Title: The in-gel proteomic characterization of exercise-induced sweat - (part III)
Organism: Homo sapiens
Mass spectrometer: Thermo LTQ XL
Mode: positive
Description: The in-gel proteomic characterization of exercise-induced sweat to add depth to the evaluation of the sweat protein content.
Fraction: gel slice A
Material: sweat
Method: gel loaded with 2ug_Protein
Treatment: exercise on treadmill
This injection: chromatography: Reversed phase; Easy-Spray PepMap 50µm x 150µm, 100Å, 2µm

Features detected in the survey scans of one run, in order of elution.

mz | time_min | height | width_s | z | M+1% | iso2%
359.167 | 21.31 | 6.5e4 | 36 | - | - | -
914.468 | 21.31 | 5.1e4 | 29 | - | - | -
517.260 | 21.42 | 2.0e5 | 29 | 2 | 50 | -
545.768 | 21.42 | 1.8e5 | 36 | - | - | -
554.274 | 21.42 | 1.5e5 | 29 | - | - | -
1033.515 | 21.42 | 1.2e5 | 29 | 1 | 42 | 11
819.383 | 21.42 | 1.1e5 | 37 | 1 | 41 | -
706.299 | 21.42 | 8.5e4 | 29 | 1 | 18 | -
1090.530 | 21.42 | 6.4e4 | 29 | - | - | -
809.440 | 21.53 | 1.9e5 | 38 | 1 | 39 | -
759.308 | 21.53 | 5.4e4 | 51 | 2 | 104 | -
722.323 | 21.67 | 2.7e5 | 45 | 2 | 76 | -
627.806 | 21.80 | 1.3e5 | 31 | - | - | -
1158.506 | 21.80 | 5.6e4 | 38 | - | - | -
789.471 | 21.80 | 5.3e4 | 38 | 1 | 57 | -
708.138 | 22.55 | 6.2e4 | 95 | 1 | 37 | 28
686.156 | 22.55 | 5.8e4 | 96 | 1 | 30 | 30
466.998 | 22.55 | 5.0e4 | 212 | - | - | -
1013.436 | 22.68 | 1.1e5 | 22 | 2 | 91 | -
807.398 | 22.81 | 9.4e4 | 36 | - | - | -
560.303 | 22.81 | 7.1e4 | 154 | - | - | -
694.314 | 22.81 | 5.5e4 | 28 | - | - | -
530.531 | 22.92 | 1.7e5 | 21 | - | - | -
530.280 | 22.92 | 1.6e5 | 21 | - | - | -
769.353 | 22.92 | 1.6e5 | 68 | 1 | 40 | -
484.066 | 22.92 | 1.3e5 | 106 | 1 | 14 | 19
1204.475 | 22.92 | 5.0e4 | 36 | - | - | -
706.706 | 22.92 | 4.9e4 | 21 | - | - | -
1025.471 | 23.04 | 1.5e6 | 35 | 1 | 50 | 18
1047.453 | 23.04 | 9.6e4 | 28 | - | - | -
459.035 | 23.04 | 8.5e4 | 132 | - | - | -
513.238 | 23.04 | 5.8e4 | 28 | - | - | -
1063.419 | 23.04 | 5.3e4 | 28 | - | - | -
459.004 | 23.15 | 2.5e5 | 189 | - | - | -
697.369 | 23.15 | 1.9e5 | 21 | 2 | 58 | -
738.083 | 23.15 | 7.9e4 | 119 | - | - | -
383.007 | 23.15 | 6.6e4 | 204 | - | - | -
994.052 | 23.15 | 6.0e4 | 126 | - | - | -
543.324 | 23.15 | 5.1e4 | 135 | 1 | 40 | -
572.998 | 23.27 | 1.7e5 | 153 | - | - | -
462.085 | 23.27 | 1.6e5 | 107 | 1 | 16 | 18
494.981 | 23.27 | 9.2e4 | 144 | - | - | -
995.046 | 23.27 | 6.4e4 | 104 | - | - | -
897.025 | 23.27 | 5.5e4 | 98 | - | - | -
445.016 | 23.39 | 5.8e5 | 174 | - | - | -
474.977 | 23.39 | 3.8e5 | 167 | - | - | -
1278.188 | 23.39 | 3.0e5 | 104 | - | - | -
860.132 | 23.39 | 2.3e5 | 111 | 1 | 31 | 20
859.139 | 23.39 | 2.2e5 | 111 | - | - | -
1280.186 | 23.39 | 1.8e5 | 104 | 1 | 45 | 40
915.033 | 23.39 | 1.6e5 | 124 | - | - | -
895.028 | 23.39 | 1.2e5 | 104 | - | - | -
917.031 | 23.39 | 1.1e5 | 118 | 1 | 33 | 33
886.077 | 23.39 | 9.7e4 | 111 | - | - | -
437.053 | 23.39 | 8.5e4 | 135 | 1 | 15 | -
1331.191 | 23.39 | 5.9e4 | 91 | - | - | -
1337.086 | 23.39 | 4.9e4 | 98 | - | - | -
863.092 | 23.51 | 8.5e5 | 118 | - | - | -
865.094 | 23.51 | 2.6e5 | 111 | 1 | 31 | 13
844.108 | 23.51 | 1.2e5 | 104 | - | - | -
1283.141 | 23.51 | 8.6e4 | 91 | - | - | -
931.005 | 23.51 | 6.0e4 | 124 | 1 | 41 | -
584.282 | 23.51 | 5.9e4 | 30 | - | - | -
1144.506 | 23.51 | 5.2e4 | 23 | - | - | -
443.040 | 23.61 | 4.0e6 | 152 | 1 | 12 | 17
1052.835 | 23.61 | 1.5e5 | 42 | 1 | 31 | -
403.048 | 23.61 | 1.3e5 | 124 | - | - | -
447.012 | 23.61 | 1.2e5 | 167 | - | - | -
440.032 | 23.61 | 1.1e5 | 97 | 2 | 30 | -
942.053 | 23.61 | 6.9e4 | 123 | - | - | -
447.030 | 23.61 | 5.8e4 | 139 | - | - | -
702.133 | 23.61 | 5.1e4 | 76 | - | - | -
842.509 | 23.69 | 1.5e7 | 35 | 1 | 46 | 11
672.403 | 23.69 | 5.5e6 | 42 | 1 | 33 | 6
743.440 | 23.69 | 5.3e6 | 88 | 1 | 40 | 9
472.287 | 23.69 | 4.5e6 | 35 | 1 | 21 | 3
571.355 | 23.69 | 3.0e6 | 35 | 1 | 25 | 5
421.758 | 23.69 | 2.4e6 | 28 | 2 | 41 | -
385.255 | 23.69 | 5.6e5 | 42 | 1 | 22 | -
412.753 | 23.69 | 5.5e5 | 42 | 2 | 49 | -
725.429 | 23.69 | 3.7e5 | 42 | 1 | 37 | -
440.731 | 23.69 | 3.6e5 | 28 | 2 | 43 | -
1262.561 | 23.69 | 3.5e5 | 35 | 1 | 65 | 29
363.218 | 23.69 | 2.9e5 | 28 | 2 | 26 | -
359.192 | 23.69 | 2.8e5 | 82 | - | - | -
832.489 | 23.69 | 2.6e5 | 21 | - | - | -
368.229 | 23.69 | 2.3e5 | 42 | 1 | 15 | -
650.757 | 23.69 | 2.1e5 | 28 | 2 | 50 | -
654.393 | 23.69 | 2.0e5 | 35 | 1 | 38 | -
864.490 | 23.69 | 1.9e5 | 28 | 1 | 38 | -
841.809 | 23.69 | 1.7e5 | 28 | 2 | 77 | -
628.377 | 23.69 | 1.7e5 | 48 | 1 | 40 | 18
754.808 | 23.69 | 1.6e5 | 15 | 2 | 50 | -
353.218 | 23.69 | 1.4e5 | 35 | - | - | -
1051.835 | 23.69 | 1.2e5 | 35 | - | - | -
699.414 | 23.69 | 1.2e5 | 88 | 1 | 35 | -
682.387 | 23.69 | 1.1e5 | 35 | - | - | -
372.224 | 23.69 | 1.0e5 | 28 | - | - | -
371.229 | 23.69 | 9.8e4 | 42 | - | - | -
617.841 | 23.69 | 9.4e4 | 15 | 2 | 52 | -
1349.072 | 23.69 | 8.9e4 | 21 | 2 | 193 | -
1053.335 | 23.69 | 7.8e4 | 35 | 1 | 36 | -
383.228 | 23.69 | 6.7e4 | 28 | - | - | -
753.424 | 23.69 | 6.0e4 | 42 | - | - | -
553.345 | 23.69 | 5.8e4 | 62 | - | - | -
861.284 | 23.69 | 5.7e4 | 28 | - | - | -
475.979 | 23.69 | 5.6e4 | 137 | - | - | -
581.339 | 23.69 | 5.4e4 | 21 | - | - | -
1261.861 | 23.69 | 4.8e4 | 55 | 2 | 148 | -
1268.546 | 23.77 | 2.8e5 | 24 | - | - | -
404.032 | 23.77 | 1.0e5 | 130 | - | - | -
1333.189 | 23.77 | 5.5e4 | 98 | - | - | -
433.736 | 23.77 | 4.8e4 | 29 | - | - | -
421.058 | 23.87 | 5.9e6 | 124 | 1 | 12 | 17
858.136 | 23.87 | 6.8e5 | 111 | - | - | -
465.022 | 23.87 | 3.5e5 | 167 | 1 | 13 | 18
885.074 | 23.87 | 3.4e5 | 124 | - | - | -
864.094 | 23.87 | 2.9e5 | 112 | - | - | -
1269.048 | 23.87 | 1.8e5 | 24 | - | - | -
993.050 | 23.87 | 1.6e5 | 132 | - | - | -
1279.191 | 23.87 | 1.5e5 | 98 | - | - | -
713.351 | 23.87 | 1.2e5 | 20 | - | - | -
1305.127 | 23.87 | 7.8e4 | 98 | - | - | -
464.975 | 23.87 | 5.8e4 | 167 | - | - | -
916.034 | 23.87 | 5.7e4 | 124 | - | - | -
650.057 | 23.87 | 5.6e4 | 83 | 2 | 74 | -
923.020 | 23.87 | 5.4e4 | 124 | - | - | -
1284.142 | 23.87 | 5.1e4 | 98 | - | - | -
841.110 | 23.97 | 1.1e6 | 111 | 1 | 32 | 39
802.429 | 23.97 | 2.4e5 | 40 | 1 | 30 | -
865.059 | 23.97 | 1.9e5 | 118 | 1 | 36 | 53
473.969 | 23.97 | 1.8e5 | 145 | - | - | -
894.021 | 23.97 | 1.1e5 | 104 | - | - | -
856.523 | 23.97 | 9.0e4 | 27 | - | - | -
906.034 | 23.97 | 7.5e4 | 98 | - | - | -
845.101 | 23.97 | 6.6e4 | 111 | 1 | 33 | -
476.972 | 23.97 | 6.4e4 | 152 | - | - | -
435.074 | 23.97 | 4.8e4 | 84 | - | - | -
428.765 | 24.10 | 7.5e5 | 27 | 2 | 36 | -
438.085 | 24.10 | 1.6e5 | 130 | 1 | 13 | -
887.072 | 24.10 | 1.0e5 | 117 | 1 | 33 | -
485.981 | 24.10 | 6.4e4 | 160 | - | - | -
496.978 | 24.10 | 5.6e4 | 152 | - | - | -
558.289 | 24.10 | 5.3e4 | 41 | 2 | 54 | -
446.039 | 24.20 | 8.7e4 | 152 | - | - | -
870.502 | 24.20 | 6.8e4 | 35 | - | - | -
425.049 | 24.20 | 6.8e4 | 111 | - | - | -
903.016 | 24.20 | 6.4e4 | 111 | - | - | -
933.002 | 24.20 | 5.6e4 | 104 | - | - | -
522.000 | 24.20 | 5.3e4 | 137 | - | - | -
697.872 | 24.32 | 2.2e5 | 27 | 2 | 70 | -
1285.140 | 24.32 | 6.1e4 | 111 | 1 | 48 | -
1023.473 | 24.32 | 5.6e4 | 21 | - | - | -
766.711 | 24.43 | 3.2e5 | 20 | 3 | 112 | -
446.020 | 24.43 | 6.9e4 | 182 | - | - | -
435.773 | 24.55 | 1.6e6 | 40 | 2 | 43 | -
771.435 | 24.55 | 1.4e5 | 46 | 1 | 39 | -
733.387 | 24.55 | 9.8e4 | 40 | - | - | -
968.450 | 24.55 | 9.4e4 | 46 | - | - | -
746.448 | 24.55 | 8.0e4 | 82 | - | - | -
879.180 | 24.55 | 6.9e4 | 60 | - | - | -
469.976 | 24.55 | 5.0e4 | 174 | - | - | -
901.162 | 24.77 | 5.9e4 | 47 | 1 | 25 | 26
880.039 | 24.77 | 4.9e4 | 89 | - | - | -
636.821 | 24.98 | 2.3e5 | 20 | - | - | -
857.133 | 24.98 | 2.2e5 | 26 | - | - | -
856.882 | 24.98 | 1.6e5 | 20 | - | - | -
1172.906 | 24.98 | 9.1e4 | 26 | 2 | 110 | -
880.179 | 24.98 | 4.9e4 | 47 | - | - | -
860.637 | 25.09 | 9.0e4 | 22 | - | - | -
860.887 | 25.09 | 8.4e4 | 22 | - | - | -
874.355 | 25.09 | 7.6e4 | 22 | - | - | -
603.805 | 25.34 | 1.0e5 | 22 | - | - | -
679.362 | 25.34 | 8.0e4 | 22 | - | - | -
647.284 | 25.34 | 6.4e4 | 29 | - | - | -
673.299 | 25.46 | 1.0e5 | 22 | 3 | 97 | -
561.296 | 25.46 | 6.0e4 | 29 | 2 | 55 | -
651.332 | 25.58 | 9.8e4 | 30 | 2 | 79 | -
441.024 | 25.58 | 5.1e4 | 117 | - | - | -
459.989 | 25.58 | 4.9e4 | 144 | - | - | -
861.392 | 25.70 | 1.8e5 | 22 | - | - | -
660.355 | 25.70 | 9.5e4 | 51 | 1 | 27 | -
793.885 | 25.70 | 6.1e4 | 22 | - | - | -
444.024 | 25.83 | 7.5e4 | 140 | - | - | -
573.055 | 25.95 | 3.9e5 | 89 | 1 | 20 | 27
422.043 | 26.07 | 5.6e4 | 174 | - | - | -
595.037 | 26.20 | 3.0e5 | 97 | 1 | 20 | 32
688.386 | 26.20 | 1.6e5 | 37 | 1 | 34 | -
799.310 | 26.20 | 1.0e5 | 60 | 1 | 42 | -
453.030 | 26.20 | 6.2e4 | 147 | - | - | -
738.396 | 26.32 | 3.2e6 | 22 | 2 | 80 | -
667.280 | 26.43 | 1.5e5 | 29 | 3 | 92 | -
705.887 | 26.43 | 1.2e5 | 22 | 2 | 54 | -
1000.415 | 26.43 | 1.1e5 | 22 | 2 | 103 | -
827.429 | 26.43 | 1.0e5 | 45 | 1 | 52 | -
463.069 | 26.43 | 7.2e4 | 143 | - | - | -
475.012 | 26.43 | 6.5e4 | 149 | 1 | 11 | 25
745.346 | 26.43 | 6.0e4 | 22 | 1 | 26 | -
590.303 | 26.56 | 3.2e5 | 23 | - | - | -
644.822 | 26.56 | 1.7e5 | 23 | 2 | 66 | -
645.366 | 26.56 | 6.5e4 | 23 | - | - | -
517.308 | 26.56 | 5.1e4 | 23 | - | - | -
485.087 | 26.56 | 5.0e4 | 114 | 1 | 24 | -
597.813 | 26.69 | 9.8e4 | 46 | - | - | -
485.050 | 26.82 | 1.4e5 | 143 | - | - | -
423.014 | 26.82 | 1.4e5 | 147 | - | - | -
633.321 | 26.94 | 9.3e4 | 23 | 2 | 44 | -
926.420 | 27.07 | 1.5e5 | 23 | 2 | 78 | -
839.359 | 27.07 | 1.4e5 | 47 | 1 | 32 | 8
801.889 | 27.07 | 7.1e4 | 46 | - | - | -
832.350 | 27.20 | 4.5e5 | 24 | 2 | 81 | -
883.370 | 27.33 | 1.1e5 | 32 | 2 | 85 | -
733.850 | 27.33 | 5.9e4 | 32 | - | - | -
401.032 | 27.46 | 8.0e4 | 178 | - | - | -
1005.940 | 27.72 | 2.1e5 | 31 | - | - | -
739.372 | 27.72 | 5.8e4 | 31 | - | - | -
530.784 | 27.85 | 1.5e5 | 23 | - | - | -
733.347 | 27.85 | 9.8e4 | 31 | - | - | -
696.345 | 27.98 | 1.1e5 | 23 | 2 | 48 | -
623.842 | 28.25 | 6.8e4 | 32 | 2 | 58 | -
712.357 | 28.38 | 1.5e5 | 24 | - | - | -
368.008 | 28.51 | 1.5e5 | 191 | - | - | -
906.409 | 28.51 | 1.1e5 | 33 | 2 | 60 | -
926.923 | 28.65 | 6.9e4 | 56 | 1 | 21 | -
730.384 | 28.79 | 1.6e5 | 33 | - | - | -
738.373 | 29.06 | 7.4e4 | 24 | 2 | 125 | -
697.843 | 29.19 | 1.0e5 | 24 | 2 | 67 | -
926.421 | 29.45 | 8.8e4 | 32 | 2 | 89 | -
544.290 | 29.86 | 1.4e5 | 24 | 1 | 11 | -
1087.574 | 29.86 | 7.0e4 | 24 | 1 | 59 | -
826.906 | 29.86 | 6.6e4 | 24 | - | - | -
817.441 | 29.86 | 5.0e4 | 24 | - | - | -
682.107 | 29.86 | 4.9e4 | 104 | 1 | 30 | 25
704.089 | 29.86 | 4.8e4 | 71 | 1 | 26 | -
1109.489 | 29.99 | 1.5e5 | 39 | - | - | -
794.383 | 29.99 | 6.0e4 | 39 | - | - | -
581.284 | 30.11 | 2.4e5 | 39 | - | - | -
1051.494 | 30.11 | 6.7e4 | 39 | - | - | -
1162.565 | 30.11 | 5.3e4 | 24 | - | - | -
747.387 | 30.11 | 4.9e4 | 48 | - | - | -
964.436 | 30.25 | 6.6e4 | 56 | 2 | 70 | -
905.400 | 30.51 | 7.2e4 | 55 | - | - | -
1006.519 | 30.64 | 2.9e5 | 23 | 1 | 54 | 19
543.300 | 30.64 | 5.8e4 | 39 | - | - | -
857.385 | 30.64 | 5.2e4 | 23 | - | - | -
493.055 | 30.77 | 1.6e5 | 113 | 1 | 15 | -
1485.314 | 30.77 | 9.5e4 | 23 | 3 | 144 | -
657.234 | 30.77 | 7.4e4 | 48 | 1 | 26 | -
963.936 | 30.77 | 6.9e4 | 31 | - | - | -
366.139 | 30.77 | 6.5e4 | 80 | 1 | 16 | -
409.035 | 30.77 | 6.0e4 | 80 | - | - | -
971.934 | 30.90 | 4.8e5 | 24 | 2 | 95 | -
926.421 | 30.90 | 2.4e5 | 32 | 2 | 83 | -
1085.497 | 30.90 | 1.7e5 | 32 | 2 | 93 | -
644.328 | 30.90 | 8.0e4 | 24 | 1 | 28 | -
679.350 | 30.90 | 5.8e4 | 24 | 2 | 103 | -
927.923 | 30.90 | 5.4e4 | 40 | - | - | -
760.358 | 31.03 | 9.9e4 | 25 | - | - | -
582.318 | 31.03 | 7.5e4 | 25 | 2 | 76 | -
1012.035 | 31.03 | 6.2e4 | 25 | 2 | 97 | -
702.392 | 31.03 | 5.4e4 | 25 | - | - | -
904.900 | 31.32 | 7.9e4 | 74 | 2 | 94 | -
703.084 | 31.32 | 7.7e4 | 25 | - | - | -
702.583 | 31.32 | 4.9e4 | 25 | 1 | 26 | -
870.503 | 31.45 | 9.2e4 | 33 | 1 | 46 | -
666.820 | 31.45 | 7.4e4 | 24 | - | - | -
905.907 | 31.59 | 2.9e5 | 89 | 2 | 87 | -
623.014 | 31.59 | 6.2e4 | 188 | 1 | 21 | -
730.381 | 31.72 | 1.2e5 | 33 | 2 | 69 | -
796.402 | 31.72 | 8.3e4 | 24 | 3 | 146 | -
546.994 | 31.72 | 6.0e4 | 188 | - | - | -
572.016 | 31.72 | 4.8e4 | 201 | 1 | 26 | 18
544.997 | 31.86 | 1.2e5 | 196 | - | - | -
587.326 | 31.99 | 1.4e5 | 40 | - | - | -
809.378 | 31.99 | 9.5e4 | 40 | 1 | 39 | -
1165.592 | 31.99 | 7.2e4 | 60 | - | - | -
907.410 | 31.99 | 6.3e4 | 81 | - | - | -
963.936 | 31.99 | 5.4e4 | 61 | 2 | 113 | -
913.905 | 32.13 | 1.1e6 | 32 | 2 | 92 | -
926.421 | 32.13 | 1.8e5 | 40 | 2 | 91 | -
695.835 | 32.25 | 1.1e5 | 24 | - | - | -
942.426 | 32.39 | 1.1e6 | 22 | - | - | -
1020.535 | 32.39 | 2.9e5 | 28 | 1 | 47 | -
900.410 | 32.39 | 2.1e5 | 22 | 2 | 70 | -
573.880 | 32.39 | 1.7e5 | 22 | - | - | -
604.307 | 32.39 | 9.8e4 | 22 | - | - | -
554.271 | 32.39 | 9.3e4 | 44 | 2 | 43 | -
653.841 | 32.39 | 6.9e4 | 22 | - | - | -
781.382 | 32.39 | 6.7e4 | 30 | - | - | -
910.944 | 32.39 | 5.1e4 | 44 | - | - | -
934.438 | 32.52 | 9.8e4 | 20 | 2 | 99 | -
741.370 | 32.52 | 5.4e4 | 36 | - | - | -
574.281 | 32.52 | 5.2e4 | 28 | - | - | -
955.940 | 32.62 | 1.1e7 | 20 | 2 | 102 | -
777.388 | 32.62 | 1.6e6 | 28 | 1 | 36 | 8
637.963 | 32.62 | 1.0e6 | 20 | 1 | 8 | -
966.929 | 32.62 | 7.4e5 | 20 | 2 | 97 | -
690.356 | 32.62 | 6.0e5 | 28 | 1 | 28 | -
890.472 | 32.62 | 5.1e5 | 28 | 1 | 54 | -
974.912 | 32.62 | 3.9e5 | 20 | 2 | 90 | -
1450.698 | 32.62 | 3.8e5 | 20 | 1 | 75 | -
390.144 | 32.62 | 3.8e5 | 28 | 1 | 18 | -
447.255 | 32.62 | 3.2e5 | 28 | 1 | 18 | -
1021.407 | 32.62 | 2.7e5 | 28 | 1 | 39 | -
1521.735 | 32.62 | 2.5e5 | 20 | 1 | 71 | -
461.180 | 32.62 | 2.3e5 | 28 | 1 | 14 | -
1163.587 | 32.62 | 2.1e5 | 20 | 1 | 78 | -
1292.629 | 32.62 | 2.1e5 | 20 | 1 | 60 | 31
1003.555 | 32.62 | 2.0e5 | 20 | 1 | 60 | 15
633.334 | 32.62 | 2.0e5 | 36 | - | - | -
567.749 | 32.62 | 2.0e5 | 28 | - | - | -
908.323 | 32.62 | 1.9e5 | 28 | 1 | 47 | -
977.921 | 32.62 | 1.9e5 | 20 | - | - | -
748.292 | 32.62 | 1.6e5 | 28 | 1 | 21 | -
1134.491 | 32.62 | 1.3e5 | 28 | 1 | 58 | 24
1592.772 | 32.62 | 1.3e5 | 20 | 1 | 69 | 29
1393.676 | 32.62 | 1.2e5 | 20 | 1 | 70 | -
619.249 | 32.62 | 1.1e5 | 20 | - | - | -
946.936 | 32.62 | 1.0e5 | 20 | 1 | 49 | -
611.264 | 32.62 | 1.0e5 | 20 | 2 | 59 | -
650.945 | 32.62 | 9.7e4 | 20 | - | - | -
511.206 | 32.62 | 9.0e4 | 28 | - | - | -
982.395 | 32.62 | 8.5e4 | 20 | 2 | 186 | -
518.202 | 32.62 | 8.3e4 | 28 | - | - | -
985.903 | 32.62 | 8.2e4 | 20 | - | - | -
390.234 | 32.62 | 7.1e4 | 28 | - | - | -
730.281 | 32.62 | 7.0e4 | 20 | - | - | -
389.198 | 32.62 | 6.9e4 | 20 | - | - | -
993.888 | 32.62 | 6.6e4 | 20 | - | - | -
1663.811 | 32.62 | 6.5e4 | 20 | 1 | 63 | -
454.664 | 32.62 | 5.9e4 | 28 | - | - | -
601.239 | 32.62 | 5.9e4 | 28 | - | - | -
817.313 | 32.62 | 5.9e4 | 28 | 1 | 34 | -
832.409 | 32.62 | 5.9e4 | 36 | 2 | 139 | -
761.370 | 32.62 | 5.4e4 | 20 | - | - | -
433.186 | 32.62 | 5.1e4 | 20 | - | - | -
1221.524 | 32.62 | 4.8e4 | 28 | - | - | -
989.407 | 32.62 | 4.8e4 | 20 | - | - | -
837.715 | 32.73 | 3.3e5 | 22 | - | - | -
631.352 | 33.26 | 1.4e5 | 29 | - | - | -
648.379 | 33.26 | 8.4e4 | 21 | - | - | -
881.924 | 33.26 | 7.3e4 | 23 | 2 | 98 | -
737.706 | 33.38 | 1.0e7 | 20 | 3 | 118 | -
1106.557 | 33.38 | 3.1e6 | 20 | - | - | -
1107.058 | 33.38 | 1.8e6 | 36 | - | - | -
926.421 | 33.38 | 2.7e5 | 28 | 2 | 75 | -
850.440 | 33.38 | 2.3e5 | 58 | - | - | -
1125.530 | 33.38 | 1.7e5 | 36 | - | - | -
1017.922 | 33.38 | 9.5e4 | 33 | - | - | -
726.360 | 33.38 | 9.4e4 | 28 | - | - | -
997.484 | 33.38 | 6.9e4 | 41 | - | - | -
878.436 | 33.47 | 2.2e6 | 31 | 1 | 44 | -
779.367 | 33.47 | 1.6e6 | 50 | - | - | -
742.377 | 33.58 | 5.8e6 | 18 | 3 | 125 | -
710.838 | 33.58 | 3.4e5 | 37 | - | - | -
1292.631 | 33.58 | 1.3e5 | 45 | - | - | -
1042.928 | 33.58 | 1.3e5 | 42 | 2 | 126 | -
762.339 | 33.58 | 5.9e4 | 29 | - | - | -
747.049 | 33.67 | 5.8e5 | 17 | 3 | 131 | -
984.942 | 33.67 | 1.3e5 | 29 | 2 | 101 | -
848.901 | 33.67 | 1.1e5 | 35 | 2 | 103 | -
770.886 | 33.67 | 5.5e4 | 37 | - | - | -
897.911 | 33.78 | 6.1e7 | 24 | 2 | 97 | -
777.388 | 33.78 | 5.4e6 | 24 | 1 | 42 | -
890.473 | 33.78 | 2.6e6 | 17 | 1 | 42 | 10
690.356 | 33.78 | 1.8e6 | 24 | 1 | 34 | -
890.904 | 33.78 | 1.8e6 | 17 | 2 | 85 | -
1003.555 | 33.78 | 1.5e6 | 24 | 1 | 51 | -
905.347 | 33.78 | 1.2e6 | 24 | - | - | -
1018.432 | 33.78 | 1.2e6 | 17 | 1 | 48 | -
447.255 | 33.78 | 1.0e6 | 24 | - | - | -
792.264 | 33.78 | 9.1e5 | 17 | - | - | -
909.903 | 33.78 | 7.9e5 | 29 | - | - | -
738.879 | 33.78 | 6.1e5 | 17 | 1 | 11 | -
633.334 | 33.78 | 5.9e5 | 24 | 1 | 32 | -
764.269 | 33.78 | 3.5e5 | 17 | - | - | -
777.893 | 33.78 | 2.5e5 | 22 | 1 | 47 | -
854.394 | 33.78 | 2.4e5 | 22 | 2 | 86 | -
1106.468 | 33.78 | 2.4e5 | 17 | - | - | -
848.397 | 33.78 | 2.1e5 | 35 | 1 | 51 | -
390.234 | 33.78 | 2.0e5 | 17 | - | - | -
763.372 | 33.78 | 1.4e5 | 24 | 2 | 126 | -
819.374 | 33.78 | 8.4e4 | 17 | - | - | -
804.397 | 33.78 | 7.9e4 | 37 | - | - | -
906.403 | 33.78 | 6.8e4 | 44 | - | - | -
806.398 | 33.78 | 4.9e4 | 37 | - | - | -
760.359 | 33.87 | 5.6e4 | 48 | - | - | -
928.875 | 33.87 | 5.5e4 | 25 | - | - | -
692.347 | 34.06 | 5.5e5 | 22 | 2 | 62 | -
675.379 | 34.32 | 1.7e5 | 31 | - | - | -
692.405 | 34.32 | 1.4e5 | 39 | - | - | -
668.360 | 34.32 | 6.9e4 | 23 | - | - | -
883.469 | 34.45 | 1.1e5 | 24 | 2 | 83 | -
914.900 | 34.45 | 1.1e5 | 31 | - | - | -
896.902 | 34.45 | 9.3e4 | 39 | 2 | 57 | -
937.361 | 34.45 | 9.2e4 | 24 | 2 | 83 | -
632.350 | 34.45 | 6.2e4 | 31 | 2 | 93 | -
1093.783 | 34.58 | 7.9e4 | 24 | - | - | -
973.908 | 34.85 | 1.2e6 | 23 | 2 | 91 | -
911.907 | 34.85 | 1.6e5 | 39 | - | - | -
